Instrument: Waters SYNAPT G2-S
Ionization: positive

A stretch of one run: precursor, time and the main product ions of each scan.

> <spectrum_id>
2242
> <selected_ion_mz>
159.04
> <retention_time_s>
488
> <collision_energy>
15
peak_mz	I(rel)
54.31	33.20
54.74	15.93
63.95	29.88
73.13	21.81
85.03	19.87
85.29	17.92
91.61	43.82
94.62	21.91
102.09	100.00
103.04	32.52
104.53	21.13
108.75	65.72
121.64	15.93
124.09	19.25
132.54	17.92
135.02	45.80
141.04	35.18
144.96	23.23
149.90	16.60
150.34	16.60
152.40	34.52
159.04	17.26
//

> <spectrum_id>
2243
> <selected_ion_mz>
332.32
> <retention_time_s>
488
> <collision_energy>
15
peak_mz	I(rel)
65.04	3.59
89.89	3.82
91.05	40.62
113.11	4.50
122.95	14.72
138.94	5.08
138.95	25.20
156.96	16.17
159.04	5.73
162.99	7.64
164.97	9.66
166.94	4.83
178.98	5.84
186.99	5.26
216.99	4.50
219.01	12.24
240.26	50.34
241.27	12.66
261.05	10.49
275.03	6.52
320.61	5.17
332.32	100.00
//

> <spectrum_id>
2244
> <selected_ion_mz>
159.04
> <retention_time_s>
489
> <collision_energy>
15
peak_mz	I(rel)
57.03	49.44
85.01	28.10
85.03	24.72
87.03	16.86
97.92	22.18
102.01	35.96
103.04	100.00
111.02	29.22
147.16	26.98
159.05	22.47
//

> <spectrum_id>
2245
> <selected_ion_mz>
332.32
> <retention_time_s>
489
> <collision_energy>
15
peak_mz	I(rel)
65.04	7.24
91.05	54.59
122.96	23.94
132.68	7.80
138.95	65.19
139.12	5.15
140.97	5.71
146.96	5.57
156.96	20.75
162.98	14.79
164.96	7.04
178.00	7.80
178.98	9.33
190.98	5.99
194.97	6.96
208.99	5.99
219.01	7.52
240.26	90.72
241.26	17.55
261.05	7.92
262.05	6.38
332.32	100.00
//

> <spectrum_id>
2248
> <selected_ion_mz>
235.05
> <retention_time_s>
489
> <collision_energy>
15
peak_mz	I(rel)
52.04	23.67
60.79	48.00
70.90	26.29
81.75	25.66
85.60	25.66
88.84	40.11
98.28	35.52
107.11	32.89
117.00	24.99
118.18	30.25
119.51	30.91
133.24	44.07
134.51	23.02
138.95	100.00
142.39	22.36
151.98	26.95
170.37	26.95
180.07	24.33
189.70	40.11
198.61	21.04
212.40	24.99
223.71	21.70
//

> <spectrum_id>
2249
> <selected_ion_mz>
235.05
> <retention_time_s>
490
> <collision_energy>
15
peak_mz	I(rel)
78.99	18.16
103.17	12.39
113.63	14.04
117.26	46.24
118.56	33.86
131.02	18.71
132.52	24.78
135.83	18.99
138.94	11.61
138.95	24.37
138.95	73.93
148.95	23.95
152.12	27.25
180.03	35.52
190.12	12.39
193.03	11.56
202.08	15.69
222.69	15.69
235.05	100.00
235.06	16.75
//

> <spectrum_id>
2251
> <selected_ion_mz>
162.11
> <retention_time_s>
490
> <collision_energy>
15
peak_mz	I(rel)
54.74	39.82
62.07	38.21
72.81	38.21
73.21	52.83
79.85	27.64
82.11	33.33
85.54	32.52
88.71	31.71
88.90	47.97
102.09	71.53
102.47	35.77
103.04	42.29
106.04	51.22
109.65	29.27
109.68	28.47
115.15	43.09
115.27	30.88
115.57	31.71
136.88	31.71
143.79	36.60
147.34	30.08
162.11	100.00
//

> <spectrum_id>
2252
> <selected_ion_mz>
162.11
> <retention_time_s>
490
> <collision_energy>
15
peak_mz	I(rel)
58.73	20.94
67.66	24.26
102.09	39.53
104.04	19.76
113.00	22.09
117.57	22.99
122.43	24.41
130.94	46.51
132.78	44.19
136.11	30.22
162.11	100.00
//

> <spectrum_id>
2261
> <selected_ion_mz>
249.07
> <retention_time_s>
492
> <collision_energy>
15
peak_mz	I(rel)
72.73	90.82
83.43	41.38
89.40	33.35
92.67	64.36
97.81	59.77
98.43	50.59
122.95	49.44
129.09	43.68
132.01	41.38
138.00	63.18
142.48	36.77
149.62	41.38
157.26	42.53
169.05	64.36
169.14	34.47
169.96	36.77
178.18	37.94
185.61	40.23
203.61	100.00
226.77	49.44
228.69	91.94
239.39	45.97
//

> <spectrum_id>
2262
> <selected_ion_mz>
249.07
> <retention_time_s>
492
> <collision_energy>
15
peak_mz	I(rel)
92.64	24.13
94.00	24.13
96.24	36.21
105.00	100.00
121.38	31.03
140.12	50.00
140.95	36.21
145.10	24.13
145.12	25.85
149.36	55.18
169.14	35.82
178.13	56.88
183.91	96.53
190.98	60.35
218.79	67.24
226.42	50.00
234.61	74.12
249.07	41.38
//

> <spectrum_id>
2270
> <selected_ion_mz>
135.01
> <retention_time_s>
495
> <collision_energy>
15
peak_mz	I(rel)
53.62	15.97
62.15	21.85
64.65	13.44
65.85	27.73
76.46	34.45
77.27	13.22
77.86	21.85
79.93	13.87
81.07	13.44
81.09	13.44
92.15	28.44
96.04	26.88
102.38	100.00
104.03	16.81
115.05	23.54
123.59	12.61
131.26	26.05
//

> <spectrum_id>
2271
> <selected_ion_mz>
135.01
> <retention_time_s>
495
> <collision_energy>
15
peak_mz	I(rel)
68.84	100.00
79.17	58.64
101.79	61.47
110.29	90.62
133.44	80.32
//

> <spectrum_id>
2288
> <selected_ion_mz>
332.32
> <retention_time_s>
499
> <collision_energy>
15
peak_mz	I(rel)
91.05	14.50
117.00	5.46
122.96	23.78
136.70	4.79
138.95	36.72
156.96	7.06
158.95	5.19
162.50	7.98
162.99	6.92
164.96	10.38
177.00	5.99
177.67	5.19
190.98	11.18
194.97	5.07
201.00	5.99
202.97	5.86
214.02	6.26
219.01	17.16
240.26	31.52
240.26	11.60
241.27	8.12
332.32	100.00
//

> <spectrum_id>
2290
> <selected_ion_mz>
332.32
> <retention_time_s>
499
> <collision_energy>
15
peak_mz	I(rel)
91.05	37.45
104.94	5.53
138.95	19.81
139.10	3.94
146.95	4.82
156.96	7.67
157.96	5.15
159.04	3.83
162.98	11.82
164.96	6.57
186.98	5.80
190.98	4.71
192.96	6.46
194.98	5.69
202.98	3.83
220.01	7.12
240.26	52.10
241.26	11.73
241.27	7.39
241.27	5.18
261.05	6.07
332.32	100.00
//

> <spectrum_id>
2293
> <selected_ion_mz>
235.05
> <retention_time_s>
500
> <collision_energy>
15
peak_mz	I(rel)
50.82	44.43
53.78	92.24
62.30	55.57
67.53	45.56
69.04	68.90
79.93	50.00
85.96	100.00
93.33	43.33
101.61	62.21
107.72	55.57
114.02	73.34
116.57	72.22
116.69	100.00
122.21	58.89
130.91	46.66
138.95	97.75
178.07	68.90
193.32	46.66
206.34	54.44
213.00	48.88
220.27	44.43
235.05	66.50
//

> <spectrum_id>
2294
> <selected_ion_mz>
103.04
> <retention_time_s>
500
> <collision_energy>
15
peak_mz	I(rel)
80.48	62.06
88.88	100.00
//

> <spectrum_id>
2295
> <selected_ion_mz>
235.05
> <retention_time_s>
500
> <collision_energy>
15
peak_mz	I(rel)
117.00	26.32
120.93	33.33
122.95	33.33
127.18	24.56
138.95	75.44
139.53	52.64
154.08	54.39
154.98	96.48
159.04	100.00
164.96	33.33
190.98	61.43
216.11	68.41
224.24	77.20
//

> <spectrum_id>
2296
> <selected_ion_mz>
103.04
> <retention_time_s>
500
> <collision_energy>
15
peak_mz	I(rel)
65.36	100.00
90.11	88.82
//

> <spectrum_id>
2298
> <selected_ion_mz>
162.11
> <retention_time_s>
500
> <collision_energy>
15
peak_mz	I(rel)
53.65	33.35
58.31	60.50
60.47	21.61
63.81	32.10
71.52	28.39
76.89	40.14
77.00	19.14
85.03	27.78
85.25	27.78
92.09	28.39
102.09	29.32
103.04	40.14
104.80	22.23
109.43	25.32
110.97	61.13
126.64	33.96
127.88	28.39
128.75	33.96
141.71	31.49
154.93	19.76
158.82	20.31
162.11	100.00
//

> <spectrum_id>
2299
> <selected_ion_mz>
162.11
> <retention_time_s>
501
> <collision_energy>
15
peak_mz	I(rel)
71.73	20.79
82.22	16.44
85.03	81.05
93.53	14.73
94.54	16.85
103.04	11.10
103.04	39.43
103.09	24.21
121.09	16.85
137.89	49.46
147.95	24.21
153.57	28.42
155.78	26.32
158.54	15.78
162.11	100.00
//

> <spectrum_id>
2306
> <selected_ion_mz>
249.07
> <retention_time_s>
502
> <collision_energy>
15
peak_mz	I(rel)
50.71	47.49
55.88	36.35
74.59	75.78
74.76	36.35
98.32	45.46
110.78	36.35
111.30	94.97
116.69	40.41
124.96	57.57
132.49	40.41
142.09	42.43
148.33	52.54
150.60	52.54
163.70	42.43
171.64	98.97
189.58	61.62
198.76	41.41
203.98	100.00
210.57	32.32
235.57	47.49
236.88	34.35
247.00	38.38
//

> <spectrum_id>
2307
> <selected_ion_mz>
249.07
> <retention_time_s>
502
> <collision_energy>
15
peak_mz	I(rel)
75.87	48.49
78.98	63.62
115.00	75.78
123.81	63.62
131.02	78.81
133.44	87.01
160.87	81.84
191.98	69.68
222.31	63.62
232.16	100.00
235.97	90.92
236.72	87.89
//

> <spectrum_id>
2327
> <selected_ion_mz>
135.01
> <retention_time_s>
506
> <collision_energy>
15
peak_mz	I(rel)
51.19	33.33
51.73	44.80
54.65	28.12
57.32	22.91
69.08	31.25
69.46	42.72
78.03	35.42
79.41	32.30
79.74	25.00
86.97	27.08
94.00	26.05
96.02	20.84
96.17	100.00
99.27	29.91
103.41	85.45
107.59	33.33
113.94	29.17
116.58	46.90
118.95	36.47
123.54	44.80
128.75	20.84
134.83	25.00
//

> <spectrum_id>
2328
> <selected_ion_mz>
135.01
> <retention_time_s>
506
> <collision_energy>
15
peak_mz	I(rel)
61.96	100.00
72.66	71.78
96.93	76.03
111.28	94.87
121.42	69.24
//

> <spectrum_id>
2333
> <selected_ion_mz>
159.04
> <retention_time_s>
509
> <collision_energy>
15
peak_mz	I(rel)
60.08	10.84
63.68	28.00
77.00	11.74
78.99	10.55
80.30	12.52
85.03	100.00
85.10	11.77
87.49	21.11
94.35	8.12
96.08	8.53
101.83	14.21
102.09	97.22
103.04	25.05
103.04	11.94
103.57	30.44
116.06	20.30
116.67	9.74
117.00	25.93
126.75	11.77
128.28	8.93
130.72	9.63
149.89	11.77
//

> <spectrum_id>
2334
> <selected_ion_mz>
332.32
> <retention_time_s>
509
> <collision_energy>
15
peak_mz	I(rel)
91.05	14.51
113.11	4.82
116.99	3.19
122.96	12.06
134.96	3.51
138.95	9.88
139.20	3.19
145.77	4.08
159.04	3.35
162.99	3.76
164.96	8.09
172.97	3.27
190.98	15.36
194.98	3.02
219.01	14.97
240.26	56.84
241.27	10.94
251.98	3.19
261.05	5.10
310.59	3.59
325.79	3.43
332.32	100.00
//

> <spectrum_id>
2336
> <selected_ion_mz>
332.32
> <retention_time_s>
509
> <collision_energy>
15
peak_mz	I(rel)
91.06	18.52
92.06	4.74
107.03	4.75
131.01	4.18
138.95	8.61
138.95	17.52
139.95	4.52
146.99	4.07
156.96	4.18
164.96	5.68
190.98	21.94
194.97	4.41
201.00	8.37
203.10	8.26
219.01	17.87
220.99	4.86
240.26	43.31
241.76	4.18
261.05	8.17
261.06	10.96
308.17	7.01
332.32	100.00
//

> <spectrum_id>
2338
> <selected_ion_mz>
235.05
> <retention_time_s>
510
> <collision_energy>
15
peak_mz	I(rel)
59.26	36.96
61.26	21.01
64.22	21.01
64.99	25.37
66.61	31.88
67.47	23.18
68.95	26.81
70.09	35.50
85.74	26.81
94.47	23.18
117.05	25.37
130.56	30.42
131.20	20.29
137.37	32.62
138.95	28.12
149.23	100.00
164.96	23.18
165.94	28.27
190.48	23.18
197.07	21.01
207.35	46.36
223.76	27.54
//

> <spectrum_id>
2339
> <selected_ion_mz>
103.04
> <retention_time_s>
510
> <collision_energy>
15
peak_mz	I(rel)
74.10	100.00
79.92	76.17
//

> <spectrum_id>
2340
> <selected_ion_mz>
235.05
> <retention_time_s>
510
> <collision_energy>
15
peak_mz	I(rel)
124.20	19.18
135.01	28.76
138.95	48.93
138.95	22.31
141.04	19.18
150.95	24.66
152.11	100.00
155.97	21.92
164.96	20.54
166.95	20.54
168.79	34.25
182.99	60.25
194.97	24.66
202.00	21.92
202.33	63.04
235.06	67.14
//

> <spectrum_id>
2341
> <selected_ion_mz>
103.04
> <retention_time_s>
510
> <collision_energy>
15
peak_mz	I(rel)
69.61	100.00
//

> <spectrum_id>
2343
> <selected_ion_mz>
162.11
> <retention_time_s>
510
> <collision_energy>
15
peak_mz	I(rel)
52.45	14.21
53.48	13.09
62.44	13.09
68.08	14.21
72.60	21.31
79.58	15.71
85.03	99.46
86.38	12.72
88.25	18.24
94.17	17.58
102.09	56.01
103.04	88.62
108.36	23.56
113.88	23.56
119.25	17.58
120.70	27.66
128.56	21.69
150.98	14.59
154.12	20.94
155.51	49.37
162.11	100.00
162.11	69.78
//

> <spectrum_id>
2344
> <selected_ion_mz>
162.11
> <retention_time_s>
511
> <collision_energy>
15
peak_mz	I(rel)
85.03	32.08
97.34	6.64
102.09	42.70
102.14	4.41
103.04	38.28
103.04	6.79
103.19	7.15
103.68	10.73
112.69	10.51
128.17	3.35
136.41	3.70
162.11	100.00
162.28	7.15
//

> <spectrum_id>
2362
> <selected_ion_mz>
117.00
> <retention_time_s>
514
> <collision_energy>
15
peak_mz	I(rel)
51.10	36.11
55.08	37.50
56.75	28.52
61.13	24.23
65.39	35.79
65.79	40.21
69.42	86.13
70.90	38.31
72.43	56.93
79.06	27.05
83.22	38.40
85.21	59.72
86.29	48.61
86.98	43.07
89.65	51.37
92.24	30.57
93.78	27.42
94.13	100.00
95.83	22.22
108.14	54.00
109.42	98.63
115.14	76.37
//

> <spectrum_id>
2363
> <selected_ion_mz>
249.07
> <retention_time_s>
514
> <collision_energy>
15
peak_mz	I(rel)
62.30	76.12
75.19	34.89
78.98	34.89
120.88	53.27
124.95	34.89
141.83	34.89
162.13	62.79
191.46	100.00
199.72	90.67
225.84	72.07
235.05	88.33
237.57	55.81
246.83	39.53
//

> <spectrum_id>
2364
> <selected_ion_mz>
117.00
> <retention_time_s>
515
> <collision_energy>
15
peak_mz	I(rel)
68.67	65.92
73.02	100.00
//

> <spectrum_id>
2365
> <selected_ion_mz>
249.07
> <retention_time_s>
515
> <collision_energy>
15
peak_mz	I(rel)
61.77	76.27
76.79	35.74
102.89	35.74
117.00	100.00
145.73	61.96
151.11	40.01
207.20	45.29
235.05	97.71
249.07	40.53
//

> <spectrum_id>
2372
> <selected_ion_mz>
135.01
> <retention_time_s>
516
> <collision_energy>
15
peak_mz	I(rel)
56.29	35.08
61.94	75.44
62.48	67.53
63.54	40.33
68.96	36.84
74.41	38.60
75.05	36.84
76.09	82.47
81.48	36.84
86.05	47.39
88.39	100.00
93.58	93.02
94.05	57.91
97.59	54.39
101.73	56.10
107.51	56.10
109.37	47.39
113.61	80.66
114.62	49.12
120.60	43.85
127.34	45.61
132.08	33.33
//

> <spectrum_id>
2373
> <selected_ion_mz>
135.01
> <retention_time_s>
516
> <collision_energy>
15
peak_mz	I(rel)
53.23	100.00
97.13	68.41
107.56	35.06
//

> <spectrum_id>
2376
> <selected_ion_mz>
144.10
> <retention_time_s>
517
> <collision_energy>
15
peak_mz	I(rel)
50.30	76.32
51.23	49.19
55.30	64.45
55.37	62.35
55.67	59.38
55.81	83.01
63.48	52.59
65.17	69.53
73.11	45.80
78.79	45.80
90.12	39.01
90.31	57.28
92.15	69.53
92.83	47.51
93.85	66.16
94.89	37.33
124.20	50.88
124.40	49.07
127.87	59.23
132.98	79.59
137.12	100.00
144.10	44.12
//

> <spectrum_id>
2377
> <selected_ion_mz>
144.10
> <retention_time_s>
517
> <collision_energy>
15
peak_mz	I(rel)
61.20	100.00
113.01	57.57
//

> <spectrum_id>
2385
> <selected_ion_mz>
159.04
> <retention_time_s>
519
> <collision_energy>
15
peak_mz	I(rel)
74.09	29.79
77.02	37.23
80.16	30.86
85.03	100.00
85.73	34.03
86.77	44.68
87.02	47.88
96.84	50.00
99.02	39.36
102.09	46.80
103.02	32.98
104.40	57.47
113.01	60.64
117.00	71.14
119.71	29.79
127.02	73.39
128.04	60.64
129.04	29.79
133.24	38.31
141.03	31.79
146.87	41.48
159.04	39.36
//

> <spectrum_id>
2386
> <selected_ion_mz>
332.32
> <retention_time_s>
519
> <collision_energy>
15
peak_mz	I(rel)
91.05	46.24
100.55	5.10
120.94	6.96
122.95	12.49
138.95	31.05
146.96	6.22
149.32	4.98
162.98	20.40
164.30	6.96
182.99	6.22
194.97	11.94
201.00	12.19
203.00	5.72
206.03	5.60
219.00	5.37
228.17	6.84
230.31	10.58
240.26	71.88
241.26	12.16
261.05	13.81
332.15	7.96
332.32	100.00
//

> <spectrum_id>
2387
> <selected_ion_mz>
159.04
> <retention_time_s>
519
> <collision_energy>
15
peak_mz	I(rel)
71.71	16.39
74.74	12.94
78.98	13.81
85.03	100.00
85.03	67.33
85.04	17.25
87.03	37.08
100.12	16.39
102.03	24.16
102.09	42.68
102.09	46.17
103.04	79.35
104.02	30.20
107.18	17.25
111.03	37.96
113.00	23.80
117.00	37.96
126.36	13.81
128.36	12.94
129.04	12.94
141.04	18.98
142.03	18.98
//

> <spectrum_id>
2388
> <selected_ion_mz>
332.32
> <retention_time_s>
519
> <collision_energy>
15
peak_mz	I(rel)
91.05	13.81
92.06	4.91
117.00	7.35
122.95	5.33
138.95	26.25
138.97	4.39
139.95	3.79
139.95	3.57
147.28	5.23
162.99	10.04
163.99	4.81
164.97	8.58
194.97	4.29
201.00	5.65
202.98	7.31
219.01	4.61
219.01	13.37
240.26	78.37
241.27	13.31
261.05	15.62
317.08	3.92
332.32	100.00
//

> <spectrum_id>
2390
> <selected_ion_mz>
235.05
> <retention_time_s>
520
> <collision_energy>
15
peak_mz	I(rel)
52.30	58.20
56.68	85.16
66.25	33.03
75.63	28.69
80.89	33.03
84.66	39.11
87.14	35.62
92.39	28.69
129.75	32.15
138.95	100.00
147.19	59.96
154.16	47.80
154.29	32.15
155.79	32.15
156.36	55.62
156.96	32.15
164.05	38.23
198.41	73.00
205.76	33.03
209.35	48.66
219.55	38.21
226.29	33.03
//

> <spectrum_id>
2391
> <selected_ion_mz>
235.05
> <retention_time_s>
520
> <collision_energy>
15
peak_mz	I(rel)
58.56	15.36
78.98	29.98
82.07	18.27
84.10	26.32
85.08	26.32
120.22	17.54
123.95	24.85
124.15	20.47
124.95	28.52
132.02	22.67
136.97	17.52
138.95	100.00
141.26	15.36
156.96	20.47
164.96	24.85
178.98	29.25
182.99	19.01
194.97	29.98
196.16	17.54
196.18	16.09
199.19	22.67
202.99	25.59
//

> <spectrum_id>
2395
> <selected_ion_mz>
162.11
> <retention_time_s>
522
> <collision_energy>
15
peak_mz	I(rel)
85.03	65.82
85.03	56.40
102.09	66.60
103.04	61.52
124.03	100.00
162.35	62.94
//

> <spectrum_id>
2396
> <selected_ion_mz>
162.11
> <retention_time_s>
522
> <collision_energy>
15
peak_mz	I(rel)
51.52	62.21
85.03	51.12
102.09	35.55
102.38	51.12
162.11	100.00
//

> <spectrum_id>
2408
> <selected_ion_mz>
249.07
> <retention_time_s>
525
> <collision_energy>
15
peak_mz	I(rel)
52.16	48.44
57.26	73.49
62.44	100.00
62.99	64.06
75.02	96.88
77.01	50.00
84.78	57.81
91.61	71.88
93.82	82.81
94.85	50.00
114.45	68.75
119.75	48.44
129.70	50.00
133.49	98.49
143.89	57.81
149.58	90.62
155.88	87.50
196.60	68.75
216.17	51.56
216.31	73.49
243.97	64.06
244.33	78.12
//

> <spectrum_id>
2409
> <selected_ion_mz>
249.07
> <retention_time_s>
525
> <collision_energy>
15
peak_mz	I(rel)
98.25	25.42
109.75	57.62
166.96	38.99
175.12	100.00
176.07	64.40
176.44	25.42
207.07	59.33
221.07	37.28
249.07	33.89
//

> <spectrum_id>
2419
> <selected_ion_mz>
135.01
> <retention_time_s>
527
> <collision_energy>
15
peak_mz	I(rel)
56.04	33.62
60.53	79.98
64.27	52.29
65.18	52.10
69.63	61.52
83.88	100.00
84.39	32.30
87.51	53.86
94.98	64.60
98.20	72.31
104.82	43.07
112.70	69.24
119.23	73.83
119.70	87.70
121.17	41.53
124.29	87.70
126.60	33.84
127.75	76.90
132.33	39.99
//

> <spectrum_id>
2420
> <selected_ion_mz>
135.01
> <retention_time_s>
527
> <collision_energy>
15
peak_mz	I(rel)
65.47	100.00
94.17	64.84
98.31	43.24
//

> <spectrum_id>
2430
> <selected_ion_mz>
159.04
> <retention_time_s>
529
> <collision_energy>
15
peak_mz	I(rel)
60.31	48.56
62.99	38.57
63.57	40.82
64.15	78.52
67.79	51.42
75.59	44.29
79.05	71.39
82.76	100.00
89.45	41.43
89.53	58.54
91.30	51.42
94.19	38.57
99.45	67.14
103.02	57.08
106.07	44.29
120.88	34.28
129.03	34.28
133.03	32.84
146.25	74.27
150.52	51.42
154.22	41.43
154.33	57.08
//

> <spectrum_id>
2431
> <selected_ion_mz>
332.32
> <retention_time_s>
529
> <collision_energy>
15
peak_mz	I(rel)
91.05	21.29
93.50	4.70
104.94	4.95
117.00	6.43
121.01	4.57
122.95	5.94
138.95	49.71
140.97	5.07
151.03	4.70
159.05	6.30
162.99	10.76
164.96	17.68
188.99	6.43
190.98	8.50
201.00	6.02
202.98	6.28
219.01	23.86
240.26	59.81
241.26	14.60
261.05	9.36
281.73	5.32
332.32	100.00
//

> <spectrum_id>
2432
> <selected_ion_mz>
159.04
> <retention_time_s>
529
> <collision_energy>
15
peak_mz	I(rel)
62.99	33.33
101.00	25.39
102.09	100.00
106.74	28.56
109.71	31.74
111.02	44.43
113.01	36.50
129.03	23.80
131.01	11.82
131.02	86.57
159.04	45.14
159.05	77.10
//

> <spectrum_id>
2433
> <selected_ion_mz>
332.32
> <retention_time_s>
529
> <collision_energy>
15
peak_mz	I(rel)
78.99	6.93
79.06	5.17
91.05	7.34
113.11	7.75
117.00	9.11
122.95	9.92
138.95	37.38
140.97	7.07
148.97	6.52
156.96	11.41
156.96	9.80
157.98	5.44
159.04	11.29
162.99	14.27
178.98	5.18
205.03	5.44
219.01	18.36
240.26	43.99
241.27	5.03
261.05	9.25
265.01	4.76
332.32	100.00
//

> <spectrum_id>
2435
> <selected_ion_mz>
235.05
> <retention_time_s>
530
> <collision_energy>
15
peak_mz	I(rel)
58.58	56.20
59.94	48.24
73.00	39.33
77.32	40.45
78.00	49.44
82.64	52.83
91.05	42.70
93.84	62.94
103.02	100.00
108.98	46.07
138.95	56.05
147.09	79.79
151.65	84.28
180.50	37.08
191.98	43.82
192.84	35.96
194.97	38.21
208.77	40.45
212.86	39.33
223.99	39.33
229.39	39.33
230.89	82.03
//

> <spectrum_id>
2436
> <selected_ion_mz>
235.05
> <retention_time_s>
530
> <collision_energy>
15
peak_mz	I(rel)
83.79	43.46
85.08	30.03
86.62	39.92
96.55	30.03
98.90	36.04
101.00	32.03
120.53	50.05
121.01	100.00
122.53	40.04
138.95	70.07
139.98	60.06
151.44	52.05
155.59	34.03
157.22	36.04
171.15	58.06
190.39	30.03
195.55	38.04
195.71	40.04
229.70	52.05
235.05	40.04
//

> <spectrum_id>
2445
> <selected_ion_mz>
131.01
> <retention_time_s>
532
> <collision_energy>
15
peak_mz	I(rel)
50.30	37.69
50.30	63.73
51.54	100.00
51.66	55.68
54.57	42.62
55.06	37.34
55.98	37.37
57.06	45.90
63.53	38.99
72.04	48.70
72.68	50.58
85.80	29.51
91.63	26.24
93.08	31.14
101.62	27.49
108.36	45.90
113.45	35.84
113.78	32.79
113.91	49.17
115.02	50.83
119.18	39.34
124.26	37.69
//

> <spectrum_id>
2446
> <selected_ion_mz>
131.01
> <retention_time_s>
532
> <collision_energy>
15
peak_mz	I(rel)
90.32	23.24
97.46	100.00
109.53	21.88
//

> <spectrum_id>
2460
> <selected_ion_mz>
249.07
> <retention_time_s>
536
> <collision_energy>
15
peak_mz	I(rel)
58.37	98.58
78.25	50.73
78.98	40.58
79.72	65.23
86.61	57.96
95.04	53.61
99.66	49.29
100.51	46.39
114.78	46.31
120.22	100.00
125.33	42.04
133.49	84.08
137.41	52.10
142.24	69.58
148.27	46.39
148.63	95.65
151.19	42.04
152.39	97.12
219.35	42.04
227.79	82.62
234.95	84.08
249.07	44.95
//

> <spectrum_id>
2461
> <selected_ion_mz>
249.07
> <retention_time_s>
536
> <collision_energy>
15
peak_mz	I(rel)
72.05	59.03
101.34	26.22
113.11	36.06
133.02	34.42
135.06	44.07
138.26	26.22
145.03	59.03
161.35	50.83
163.42	31.15
166.03	24.58
202.93	100.00
207.78	37.70
235.67	31.15
249.07	54.10
//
